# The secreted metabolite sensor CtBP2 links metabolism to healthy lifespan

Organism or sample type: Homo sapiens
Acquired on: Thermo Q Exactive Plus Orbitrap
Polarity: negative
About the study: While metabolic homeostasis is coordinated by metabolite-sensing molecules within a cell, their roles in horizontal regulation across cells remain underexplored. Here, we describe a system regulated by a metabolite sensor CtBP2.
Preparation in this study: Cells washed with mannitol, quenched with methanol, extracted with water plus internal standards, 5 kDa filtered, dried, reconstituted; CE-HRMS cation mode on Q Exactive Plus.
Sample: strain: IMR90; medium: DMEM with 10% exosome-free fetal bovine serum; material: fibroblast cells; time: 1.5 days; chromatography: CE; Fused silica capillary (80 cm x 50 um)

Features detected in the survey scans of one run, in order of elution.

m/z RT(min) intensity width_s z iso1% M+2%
76.970 11.59 1.8e4 5 - - -
562.927 11.60 7.1e3 5 - - -
174.947 11.62 4.1e4 5 - - -
261.072 11.62 2.8e4 5 1 9 -
158.925 11.62 1.3e4 33 - - -
555.994 11.62 6.7e3 5 - - -
76.970 11.62 1.7e4 7 - - -
254.913 11.64 7.7e3 88 - - -
308.978 11.68 8.1e3 5 - - -
75.562 11.70 2.1e4 11 - - -
241.093 11.71 1.3e4 179 - - -
377.025 11.71 7.8e3 88 - - -
338.988 11.71 6.5e3 5 - - -
181.072 11.72 4.1e4 14 - - -
108.996 11.73 3.8e4 3 - - -
380.015 11.74 1.4e4 5 1 13 -
76.970 11.75 1.8e4 3 - - -
189.504 11.76 6.8e3 5 - - -
94.981 11.77 4.6e4 12 - - -
174.947 11.78 4.1e4 8 - - -
555.994 11.78 5.0e3 9 - - -
76.970 11.79 1.8e4 2 - - -
73.029 11.79 1.3e4 133 - - -
155.002 11.80 1.5e4 61 - - -
188.056 11.81 2.7e4 5 1 10 -
384.010 11.81 5.7e3 5 - - -
286.033 11.82 7.6e3 5 - - -
426.022 11.83 1.3e4 6 - - -
181.072 11.86 4.0e4 11 - - -
108.996 11.86 3.8e4 10 - - -
75.561 11.86 1.8e4 3 - - -
684.830 11.86 7.3e3 87 - - -
76.970 11.87 1.7e4 6 - - -
176.936 11.88 4.1e4 8 - - -
175.998 11.89 1.2e4 5 - - -
94.981 11.90 4.4e4 3 - - -
450.981 11.90 6.3e3 5 - - -
353.004 11.91 2.8e4 5 - - -
273.038 11.92 5.2e3 6 - - -
207.012 11.94 5.1e3 71 - - -
108.996 11.94 3.8e4 6 - - -
261.073 11.95 9.1e3 5 - - -
96.960 11.97 9.7e3 7 - - -
158.925 12.00 1.0e4 4 - - -
548.921 12.01 1.3e4 5 - - -
646.898 12.01 5.4e3 5 - - -
254.991 12.02 8.3e4 5 1 7 -
76.970 12.02 1.8e4 6 - - -
126.992 12.02 1.2e4 5 - - -
174.947 12.03 4.3e4 27 - - -
352.968 12.03 2.1e4 5 - - -
450.945 12.03 1.2e4 5 1 11 -
181.072 12.04 3.8e4 5 - - -
94.981 12.05 4.6e4 5 - - -
158.925 12.06 1.1e4 6 - - -
510.858 12.06 7.7e3 94 - - -
247.057 12.06 5.5e3 5 - - -
75.562 12.08 1.9e4 8 - - -
112.985 12.11 7.4e3 5 - - -
494.969 12.11 6.6e3 12 - - -
108.996 12.13 3.8e4 7 - - -
555.994 12.13 6.3e3 7 - - -
399.009 12.13 9.8e3 6 1 10 -
98.974 12.13 9.1e3 58 - - -
158.925 12.14 9.9e3 3 - - -
199.001 12.14 6.9e3 5 - - -
806.753 12.16 5.3e3 58 - - -
108.996 12.20 3.7e4 5 - - -
181.072 12.22 3.7e4 5 - - -
76.970 12.22 1.9e4 11 - - -
94.981 12.23 4.9e4 4 - - -
155.002 12.23 1.3e4 20 - - -
279.048 12.24 1.7e4 139 - - -
108.996 12.28 3.9e4 5 - - -
368.999 12.28 1.7e4 6 - - -
183.996 12.28 6.7e3 6 - - -
168.991 12.31 1.8e4 3 - - -
158.925 12.31 1.2e4 44 - - -
108.996 12.32 3.7e4 6 - - -
259.022 12.32 5.0e3 6 - - -
436.965 12.32 2.3e4 6 1 9 -
534.942 12.32 6.7e3 5 - - -
338.988 12.33 6.7e4 6 1 7 3
555.993 12.34 5.0e3 3 - - -
632.919 12.34 4.7e3 6 - - -
229.046 12.39 2.2e4 4 - - -
247.057 12.39 7.2e4 6 1 9 2
113.036 12.39 1.4e4 5 - - -
443.010 12.39 1.0e4 6 - - -
540.987 12.39 6.6e3 5 - - -
345.034 12.40 2.0e4 6 - - -
123.025 12.40 1.5e4 5 - - -
283.264 12.41 3.6e4 11 1 20 -
544.965 12.41 3.4e4 2 - - -
75.562 12.41 2.7e4 22 - - -
594.962 12.41 2.7e4 2 - - -
339.199 12.41 2.3e4 3 1 19 -
494.969 12.41 2.2e4 3 - - -
644.959 12.41 1.7e4 2 - - -
389.290 12.41 1.4e4 2 1 16 -
444.972 12.41 1.3e4 4 - - -
606.966 12.41 9.5e3 3 - - -
437.176 12.41 8.7e3 3 - - -
423.161 12.41 8.5e3 5 - - -
556.969 12.41 8.2e3 2 - - -
368.969 12.41 5.8e3 2 - - -
692.939 12.41 5.7e3 4 - - -
326.187 12.41 5.4e3 2 - - -
311.168 12.42 1.4e4 36 - - -
394.975 12.42 7.2e3 21 - - -
414.845 12.43 8.8e3 86 - - -
409.145 12.43 5.8e3 88 - - -
174.947 12.45 4.3e4 6 - - -
176.936 12.45 4.2e4 12 - - -
108.996 12.45 4.2e4 6 1 2 -
181.072 12.45 3.8e4 6 - - -
76.970 12.45 2.0e4 3 - - -
94.981 12.46 4.9e4 13 - - -
76.970 12.50 2.0e4 4 - - -
108.996 12.51 3.8e4 4 - - -
259.022 12.53 9.1e3 6 - - -
80.963 12.53 6.4e3 23 - - -
76.970 12.56 1.6e4 2 - - -
168.991 12.56 4.9e3 6 - - -
436.965 12.57 1.4e4 6 - - -
75.561 12.59 2.0e4 12 - - -
181.072 12.60 3.7e4 7 - - -
94.981 12.61 4.4e4 3 - - -
174.947 12.62 3.9e4 9 - - -
98.974 12.62 7.9e3 8 - - -
183.996 12.64 2.7e4 6 - - -
466.976 12.64 8.3e3 6 - - -
176.936 12.65 4.4e4 13 - - -
564.952 12.65 7.6e3 5 - - -
368.999 12.66 6.2e4 6 1 8 -
96.960 12.66 8.5e3 4 - - -
76.970 12.69 1.7e4 2 - - -
75.561 12.72 2.1e4 20 - - -
76.970 12.74 1.8e4 5 - - -
108.996 12.75 3.9e4 5 - - -
98.974 12.75 6.3e3 2 - - -
176.936 12.76 4.2e4 9 - - -
168.991 12.77 1.6e4 8 - - -
317.099 12.77 8.1e3 5 - - -
209.030 12.77 8.0e3 6 - - -
155.002 12.78 1.3e4 43 - - -
80.963 12.78 5.8e3 5 - - -
76.970 12.82 1.8e4 4 - - -
656.864 12.83 6.1e3 7 - - -
181.071 12.84 3.4e4 3 - - -
730.895 12.84 1.1e4 7 1 11 -
168.991 12.85 2.4e5 6 1 2 -
436.965 12.85 1.2e5 7 1 7 4
534.942 12.85 8.0e4 7 1 8 5
108.996 12.85 4.2e4 9 1 2 -
632.919 12.85 4.2e4 7 1 7 7
259.022 12.85 2.5e4 6 - - -
169.492 12.85 1.5e4 6 2 36 -
678.984 12.85 1.3e4 5 1 20 -
776.962 12.85 7.5e3 5 - - -
556.924 12.85 5.6e3 6 - - -
360.970 12.86 6.7e3 6 - - -
241.012 12.86 6.1e3 6 - - -
458.947 12.87 5.8e3 6 - - -
555.993 12.88 5.2e3 19 - - -
174.040 12.89 6.9e4 6 1 6 -
272.017 12.89 1.2e4 6 - - -
852.819 12.89 6.5e3 7 - - -
369.994 12.90 9.3e3 6 - - -
94.980 12.91 4.8e4 8 - - -
150.978 12.92 4.0e4 2 - - -
176.936 12.93 4.0e4 5 - - -
221.999 12.93 1.9e4 2 - - -
273.001 12.93 1.3e4 5 - - -
370.978 12.93 7.3e3 5 - - -
137.005 12.93 7.2e3 5 - - -
151.976 12.94 1.6e4 2 - - -
372.994 12.94 1.1e4 6 - - -
275.017 12.96 4.4e4 6 - - -
174.947 12.97 3.7e4 21 - - -
485.042 12.97 9.7e3 9 1 30 12
772.000 12.97 5.1e3 7 - - -
461.489 12.98 1.1e4 7 1 13 -
303.963 12.98 5.9e3 7 - - -
152.477 12.98 4.9e3 3 - - -
221.999 12.99 7.8e4 6 1 12 6
151.976 12.99 4.4e4 5 2 11 -
158.037 12.99 1.8e4 5 1 13 -
151.980 12.99 6.7e3 5 - - -
558.884 12.99 6.2e3 6 - - -
194.004 12.99 5.2e3 6 - - -
498.917 13.00 2.1e5 7 1 11 8
400.940 13.00 4.1e4 7 1 9 12
596.894 13.00 2.0e4 6 1 12 12
197.999 13.00 1.7e4 6 1 5 -
237.994 13.00 1.0e4 5 1 16 -
224.986 13.00 9.5e3 5 - - -
108.996 13.01 3.6e4 2 - - -
923.985 13.01 7.8e3 9 1 28 -
151.478 13.01 6.8e3 5 - - -
